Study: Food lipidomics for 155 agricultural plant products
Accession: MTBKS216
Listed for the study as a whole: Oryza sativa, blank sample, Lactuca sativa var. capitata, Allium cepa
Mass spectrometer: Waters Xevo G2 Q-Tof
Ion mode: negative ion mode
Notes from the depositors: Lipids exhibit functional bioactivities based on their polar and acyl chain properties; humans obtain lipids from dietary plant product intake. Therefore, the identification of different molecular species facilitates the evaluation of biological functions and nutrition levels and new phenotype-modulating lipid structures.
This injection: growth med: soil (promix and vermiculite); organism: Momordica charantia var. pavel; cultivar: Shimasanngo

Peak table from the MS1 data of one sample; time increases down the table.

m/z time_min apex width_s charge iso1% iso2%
972.704 5.19 2.1e3 5 1 54 25
1546.122 5.21 2.4e3 4 1 63 -
977.553 5.21 2.3e3 13 - - -
1075.706 5.21 1.5e3 7 - - -
1289.933 5.23 1.2e3 5 - - -
937.534 5.26 6.2e5 7 1 75 41
927.506 5.26 2.8e3 11 1 69 68
1081.406 5.26 1.7e3 7 - - -
981.532 5.26 1.6e3 10 1 63 -
989.488 5.26 1.3e3 12 1 66 61
940.864 5.26 1.3e3 8 - - -
951.549 5.28 1.7e4 7 1 75 39
989.508 5.28 1.4e3 12 - - -
888.679 5.30 8.6e3 6 1 54 16
954.529 5.30 8.6e3 11 1 61 26
842.673 5.30 2.6e3 6 - - -
1051.513 5.32 5.3e3 11 1 83 58
178.841 5.32 2.4e3 16 - - -
905.670 5.32 1.9e3 6 1 49 -
987.561 5.32 1.3e3 11 - - -
878.650 5.32 1.2e3 8 - - -
978.556 5.32 1.1e3 10 1 61 -
976.553 5.35 2.7e3 12 - - -
975.554 5.35 2.0e3 12 - - -
879.638 5.36 2.3e4 6 1 61 22
786.641 5.36 1.1e3 6 1 41 -
869.610 5.38 4.8e3 7 - - -
871.610 5.38 2.0e3 4 - - -
896.628 5.38 1.7e3 6 - - -
997.554 5.40 2.1e3 7 1 59 -
700.606 5.40 9.8e2 4 - - -
816.650 5.41 1.3e3 6 - - -
872.680 5.42 3.0e3 5 1 49 17
467.445 5.43 1.7e3 3 - - -
158.975 5.43 1.3e3 11 - - -
467.449 5.44 2.0e3 8 - - -
100.933 5.44 1.2e3 18 - - -
817.655 5.44 8.2e2 4 - - -
712.610 5.45 4.4e3 4 1 44 15
826.584 5.45 2.1e3 3 1 51 32
888.661 5.45 1.7e3 5 - - -
861.640 5.45 1.3e3 3 - - -
672.571 5.45 9.2e2 4 1 60 28
682.601 5.45 4.1e3 4 1 45 16
974.721 5.45 2.5e3 5 - - -
824.661 5.45 1.3e3 5 - - -
797.591 5.45 8.7e2 16 - - -
870.666 5.46 6.5e3 4 1 55 -
860.640 5.46 2.9e3 5 1 53 60
702.585 5.46 2.5e3 5 1 45 38
666.604 5.46 2.1e3 4 1 52 -
700.596 5.46 1.2e3 2 - - -
922.630 5.46 8.2e2 6 1 58 -
699.595 5.47 1.2e3 8 - - -
840.578 5.47 8.1e2 5 1 58 -
887.660 5.47 2.5e3 5 - - -
974.727 5.47 2.5e3 4 1 75 37
730.606 5.47 1.6e3 5 - - -
795.594 5.47 1.6e3 7 - - -
826.592 5.48 2.0e3 3 - - -
796.587 5.48 1.8e3 5 - - -
667.616 5.48 9.7e2 2 - - -
868.610 5.48 3.9e3 12 - - -
811.624 5.49 2.0e3 2 1 39 -
1077.731 5.50 8.1e2 3 1 77 -
810.605 5.51 1.6e3 4 - - -
622.470 5.51 1.2e3 4 1 30 -
954.660 5.51 8.8e2 3 - - -
855.635 5.51 8.7e2 6 - - -
559.475 5.52 1.2e4 4 1 41 8
856.678 5.52 2.1e3 6 - - -
180.837 5.52 8.4e2 5 - - -
902.696 5.53 3.7e3 6 1 65 27
919.690 5.53 2.1e3 4 1 53 36
719.461 5.53 1.2e3 4 - - -
995.577 5.53 1.1e3 7 1 75 61
857.697 5.53 8.6e2 6 - - -
798.604 5.54 2.7e3 6 1 53 18
892.673 5.54 2.4e3 5 1 61 45
954.527 5.57 5.7e3 6 - - -
571.497 5.57 2.9e3 6 1 27 -
178.842 5.57 1.9e3 18 - - -
975.564 5.57 1.8e3 6 - - -
952.544 5.57 1.4e3 10 - - -
937.537 5.59 7.2e4 6 1 77 41
531.444 5.59 8.7e3 7 1 37 9
1051.514 5.59 3.3e3 7 1 89 62
976.559 5.59 2.3e3 7 1 71 44
956.532 5.59 2.1e3 7 - - -
691.429 5.59 1.6e3 5 1 42 -
1423.979 5.59 1.2e3 5 1 139 96
999.562 5.59 1.0e3 6 - - -
197.808 5.59 9.9e2 7 - - -
180.841 5.59 8.9e2 21 - - -
532.445 5.61 3.3e3 7 1 23 -
927.508 5.61 2.1e3 6 1 75 65
176.843 5.61 1.7e3 14 - - -
951.550 5.61 1.7e3 7 1 65 -
988.558 5.61 9.3e2 6 - - -
557.461 5.62 1.3e3 5 - - -
195.811 5.62 8.8e2 7 - - -
684.612 5.64 1.2e3 4 1 46 -
881.653 5.65 8.4e3 8 1 76 -
561.491 5.65 4.1e3 5 - - -
1053.730 5.67 6.2e3 6 1 65 -
855.639 5.67 4.0e3 5 1 58 -
726.628 5.70 6.0e4 7 1 51 14
680.623 5.70 2.6e4 7 1 43 13
743.619 5.70 1.8e4 7 1 46 -
716.600 5.70 1.3e4 7 1 48 43
840.605 5.70 9.0e3 7 1 67 22
1025.735 5.70 3.5e3 8 1 59 31
764.653 5.70 3.0e3 7 - - -
766.646 5.70 2.3e3 5 - - -
778.592 5.70 1.8e3 8 - - -
559.476 5.74 1.2e3 8 1 55 -
745.643 5.74 9.4e2 11 - - -
916.714 5.77 1.1e4 7 1 65 16
870.709 5.77 4.5e3 5 1 39 15
824.621 5.79 1.2e4 5 1 50 15
423.421 5.79 4.9e3 6 1 36 -
933.703 5.79 4.1e3 6 1 50 -
906.684 5.79 3.9e3 6 1 69 66
981.716 5.79 9.1e2 6 1 69 -
1030.694 5.80 1.7e3 3 1 76 40
968.673 5.80 9.8e2 4 1 59 -
868.613 5.81 1.4e3 23 - - -
870.621 5.82 9.8e2 5 - - -
545.459 5.84 2.7e3 4 1 29 8
495.479 5.84 1.6e3 4 1 28 -
842.627 5.86 1.2e3 5 - - -
1079.746 5.87 1.3e3 5 - - -
857.654 5.88 4.2e4 6 1 57 19
728.640 5.88 4.4e3 4 1 48 12
847.624 5.88 4.0e3 6 1 54 45
745.633 5.88 2.7e3 4 1 53 18
718.616 5.88 2.0e3 5 1 41 32
843.629 5.88 1.1e3 4 1 33 -
682.638 5.89 1.7e3 5 1 51 -
871.664 5.89 1.2e3 4 1 53 -
874.642 5.90 2.5e3 7 - - -
900.711 5.90 2.4e3 4 - - -
898.697 5.93 1.9e3 5 1 54 -
937.535 5.93 1.1e3 6 1 50 -
710.633 5.94 2.2e4 5 1 46 10
740.643 5.94 6.2e3 5 1 47 16
727.624 5.94 5.2e3 5 - - -
824.615 5.94 2.9e3 6 1 53 -
700.606 5.94 2.9e3 5 1 45 53
664.628 5.94 2.2e3 5 1 62 -
732.616 5.94 1.1e3 7 1 43 -
757.631 5.97 3.3e3 5 1 40 -
694.640 5.97 3.1e3 5 1 48 14
664.633 5.97 1.8e3 6 - - -
854.620 5.98 1.5e3 6 1 78 -
731.615 5.98 1.4e3 6 - - -
495.483 5.98 1.1e3 7 1 35 -
883.672 5.99 5.8e3 5 1 63 21
1027.746 5.99 3.1e3 5 1 65 -
930.730 6.00 3.0e3 5 1 59 17
947.714 6.00 1.4e3 5 1 70 -
873.638 6.00 9.4e2 6 - - -
920.700 6.01 2.4e3 4 1 40 42
838.638 6.02 1.7e3 7 1 54 30
650.502 6.02 1.0e3 3 1 38 -
587.508 6.03 9.5e3 5 1 46 10
826.637 6.05 6.2e3 7 1 55 17
747.505 6.05 8.9e2 3 1 41 -
827.636 6.08 3.0e3 8 - - -
764.615 6.08 2.9e3 5 1 64 -
1081.756 6.09 8.9e2 5 - - -
559.476 6.09 1.3e4 6 1 46 10
599.522 6.10 1.0e3 5 - - -
869.563 6.13 8.9e3 6 1 65 19
712.651 6.13 4.7e3 5 1 53 -
729.641 6.13 2.0e3 5 1 34 11
702.626 6.13 1.5e3 6 1 37 -
589.521 6.15 1.3e3 5 - - -
871.663 6.15 1.1e3 7 - - -
1003.748 6.17 8.4e3 7 1 81 29
859.660 6.18 8.1e2 7 - - -
754.660 6.20 1.7e4 6 1 59 14
744.631 6.20 7.9e3 6 1 45 47
708.654 6.20 7.5e3 5 1 52 15
724.649 6.20 2.2e3 6 1 34 9
806.619 6.20 1.5e3 7 - - -
793.679 6.20 1.0e3 5 - - -
859.676 6.20 8.5e2 9 1 64 -
771.648 6.23 6.8e3 7 1 50 19
868.630 6.23 3.9e3 9 1 88 -
1029.761 6.25 2.0e3 5 1 58 31
180.839 6.25 9.7e2 11 - - -
587.506 6.25 9.3e2 8 - - -
748.626 6.26 8.1e2 8 - - -
853.654 6.26 2.2e3 7 - - -
961.727 6.26 1.1e3 6 - - -
944.742 6.27 2.0e3 4 1 61 -
840.639 6.27 1.1e3 2 - - -
852.651 6.27 3.1e3 6 - - -
840.654 6.28 1.2e3 6 1 44 -
869.575 6.32 1.5e3 4 - - -
197.808 6.32 8.0e2 6 - - -
451.453 6.34 9.8e3 5 1 34 8
1057.763 6.34 2.8e3 5 1 52 19
875.654 6.34 1.8e3 6 1 54 46
828.650 6.34 9.0e2 6 - - -
573.489 6.34 8.6e2 6 1 39 -
885.685 6.36 8.7e3 6 1 62 18
902.682 6.36 9.4e2 6 - - -
773.660 6.37 1.2e3 5 1 52 -
726.665 6.38 9.6e2 5 - - -
756.674 6.39 2.2e3 4 1 50 -
870.642 6.39 1.1e3 5 1 54 -
746.649 6.39 1.1e3 4 1 56 -
1442.933 6.40 1.1e3 2 - - -
671.473 6.41 8.3e2 8 - - -
756.663 6.42 2.6e3 4 - - -
1441.922 6.42 1.5e3 14 - - -
785.665 6.42 2.5e3 6 - - -
738.665 6.43 8.1e3 5 1 47 14
1005.763 6.43 3.1e3 5 1 67 -
769.680 6.43 1.9e3 6 - - -
728.634 6.44 2.5e3 6 1 48 34
722.670 6.44 1.7e3 4 1 63 -
768.674 6.45 3.7e3 5 - - -
755.653 6.45 3.2e3 5 - - -
758.648 6.45 2.5e3 5 1 37 41
852.643 6.45 2.1e3 6 1 44 -
786.667 6.45 1.2e3 5 1 46 -
883.653 6.45 9.9e2 4 1 38 -
693.451 6.47 9.0e2 14 - - -
882.651 6.48 1.4e3 6 - - -
176.844 6.48 1.2e3 37 - - -
1442.923 6.48 8.7e2 7 - - -
868.608 6.49 9.2e2 3 - - -
180.840 6.49 8.8e2 10 - - -
109.040 6.51 1.1e3 2 1 11 -
866.662 6.52 8.8e2 4 - - -
854.665 6.54 2.3e3 8 - - -
671.465 6.55 9.6e2 14 - - -
197.809 6.56 9.2e2 23 - - -
855.669 6.57 1.6e3 6 - - -
937.537 6.57 1.2e3 2 - - -
1031.779 6.59 4.2e3 5 1 65 26
669.451 6.59 1.1e3 26 - - -
545.492 6.60 8.1e2 5 - - -
587.508 6.61 3.7e3 5 1 52 8
1443.931 6.61 1.7e3 13 - - -
465.472 6.61 1.0e3 3 1 42 -
757.673 6.62 1.3e3 4 1 73 -
740.680 6.64 2.5e3 4 1 53 -
1444.934 6.67 1.3e3 11 1 48 -
772.661 6.67 1.6e3 4 1 48 -
695.472 6.67 8.1e2 3 - - -
752.677 6.68 1.3e3 4 - - -
799.680 6.69 1.8e3 4 - - -
782.691 6.69 2.4e3 5 1 48 19
669.453 6.69 1.1e3 5 - - -
896.665 6.69 1.3e3 4 1 72 -
774.663 6.69 8.5e2 3 - - -
880.682 6.75 9.4e2 5 - - -
671.466 6.76 1.0e3 11 - - -
176.846 6.76 9.7e2 4 - - -
693.456 6.76 8.7e2 3 - - -
100.933 6.79 1.5e3 26 - - -
669.452 6.80 1.4e3 7 1 42 -
868.605 6.80 8.2e2 3 - - -
913.715 6.84 1.6e3 4 1 74 -
1033.798 6.84 1.1e3 3 1 59 41
479.487 6.86 6.6e3 5 1 36 9
1445.964 6.91 1.0e3 9 1 71 42
693.461 6.91 8.1e2 8 - - -
862.626 6.93 2.6e3 4 1 62 26
669.458 7.00 1.4e3 7 1 41 -
180.841 7.00 8.6e2 7 - - -
158.975 7.01 1.6e3 15 - - -
882.703 7.01 9.0e2 3 1 58 -
695.473 7.04 8.4e2 10 1 35 -
693.457 7.08 9.7e2 6 1 29 -
669.459 7.12 1.2e3 3 - - -
180.841 7.15 1.1e3 7 - - -
671.470 7.15 9.7e2 9 - - -
197.809 7.18 1.1e3 6 - - -
195.810 7.18 9.1e2 8 - - -
670.456 7.23 9.6e2 2 - - -
669.453 7.24 1.7e3 19 - - -
941.753 7.26 2.1e3 4 1 67 -
942.760 7.32 8.9e2 1 - - -
507.518 7.39 2.1e3 4 1 34 11
508.528 7.40 8.2e2 1 - - -
109.040 7.43 1.1e3 5 - - -
671.469 7.43 8.8e2 12 - - -
669.459 7.44 1.6e3 3 - - -
693.463 7.45 9.8e2 2 - - -
669.449 7.47 1.0e3 2 - - -
671.470 7.50 9.0e2 2 - - -
199.810 7.56 8.6e2 2 - - -
693.450 7.57 1.1e3 6 - - -
693.458 7.59 1.1e3 4 - - -
670.455 7.62 8.5e2 10 - - -
671.469 7.62 1.3e3 8 - - -
197.807 7.62 9.3e2 8 - - -
669.452 7.63 1.7e3 11 - - -
695.468 7.63 1.0e3 9 - - -
691.442 7.65 9.4e2 8 - - -
970.784 7.70 2.1e3 4 1 38 10
960.750 7.71 8.8e2 3 1 71 -
959.753 7.72 1.2e3 5 - - -
180.841 7.72 9.3e2 19 - - -
969.780 7.73 3.2e3 6 - - -
195.813 7.74 1.0e3 6 - - -
671.465 7.74 9.8e2 3 - - -
197.809 7.77 8.6e2 12 - - -
693.453 7.78 1.1e3 18 - - -
671.467 7.78 9.9e2 2 - - -
695.465 7.81 8.0e2 3 - - -
748.619 7.88 8.5e3 7 1 67 19
195.812 7.91 1.1e3 9 - - -
669.447 7.94 1.1e3 2 - - -
691.440 7.96 8.3e2 3 - - -
671.466 8.03 9.5e2 7 - - -
197.807 8.03 8.1e2 3 - - -
100.934 8.06 1.5e3 24 - - -
158.976 8.07 1.3e3 19 - - -
300.203 8.12 8.0e2 1 - - -
176.844 8.16 1.2e3 18 - - -
671.472 8.16 9.5e2 6 - - -
669.452 8.19 1.4e3 16 - - -
195.811 8.19 1.2e3 3 - - -
158.977 8.19 8.0e2 3 - - -
197.807 8.20 8.5e2 2 - - -
299.205 8.23 9.6e2 2 - - -
693.451 8.26 8.1e2 6 - - -
671.463 8.27 1.1e3 8 1 41 -
671.474 8.28 1.1e3 3 - - -
109.040 8.33 1.0e3 5 - - -
197.806 8.38 9.8e2 4 - - -
176.842 8.39 1.1e3 2 - - -
180.840 8.39 8.8e2 6 - - -
671.468 8.40 9.1e2 8 1 54 -
158.976 8.49 1.3e3 2 - - -
176.844 8.52 1.2e3 13 - - -
180.840 8.54 1.1e3 6 - - -
693.451 8.54 9.1e2 9 - - -
671.468 8.56 1.0e3 4 - - -
816.680 8.61 1.2e3 5 1 63 -
197.809 8.66 9.9e2 12 - - -
695.457 8.67 9.1e2 3 - - -
180.838 8.68 8.4e2 2 - - -
109.041 8.68 1.1e3 16 - - -
176.845 8.69 1.4e3 6 - - -
178.843 8.70 2.0e3 49 - - -
693.452 8.70 1.3e3 11 - - -
197.809 8.70 8.4e2 20 - - -
669.455 8.76 1.6e3 6 - - -
176.845 8.80 1.3e3 6 - - -
180.841 8.85 1.0e3 10 - - -
671.474 8.87 8.8e2 5 - - -
176.844 8.94 1.3e3 20 - - -
180.836 8.95 9.4e2 2 - - -
671.464 8.95 8.9e2 3 1 45 -
672.478 8.96 9.8e2 2 - - -
693.447 9.05 1.0e3 2 - - -
671.469 9.13 9.8e2 12 1 44 -
195.810 9.16 8.0e2 4 - - -
180.840 9.21 9.3e2 15 - - -
176.843 9.22 1.4e3 30 - - -
158.976 9.23 1.2e3 18 1 16 -
197.811 9.28 8.6e2 3 - - -
974.813 9.29 2.2e3 6 1 73 22
109.040 9.35 1.0e3 5 - - -
158.973 9.37 1.2e3 2 - - -
671.468 9.38 1.1e3 13 - - -
669.451 9.39 1.4e3 37 - - -
158.975 9.39 1.2e3 10 - - -
693.452 9.42 1.0e3 13 1 27 -
695.469 9.42 9.6e2 4 - - -
671.472 9.46 8.4e2 5 - - -
671.462 9.47 1.3e3 4 - - -
669.448 9.56 1.4e3 8 - - -
671.462 9.56 9.2e2 2 - - -
197.808 9.56 8.0e2 6 - - -
180.841 9.68 1.0e3 12 - - -
671.466 9.69 8.6e2 6 - - -
158.976 9.71 1.3e3 7 1 12 -
670.458 9.73 9.0e2 2 - - -
1002.842 9.75 1.5e3 8 - - -
671.464 9.75 1.3e3 2 - - -
176.844 9.76 1.2e3 6 - - -
1003.843 9.78 1.3e3 6 - - -
1003.834 9.81 8.1e2 2 - - -
176.844 9.89 1.0e3 6 - - -
176.845 9.97 1.3e3 10 - - -
671.467 10.01 8.6e2 8 - - -
178.843 10.01 2.1e3 33 - - -
671.461 10.07 1.2e3 4 - - -
176.844 10.18 1.3e3 11 - - -
109.041 10.19 9.7e2 3 - - -
671.465 10.19 8.2e2 14 1 31 -
100.934 10.25 1.3e3 7 1 13 -
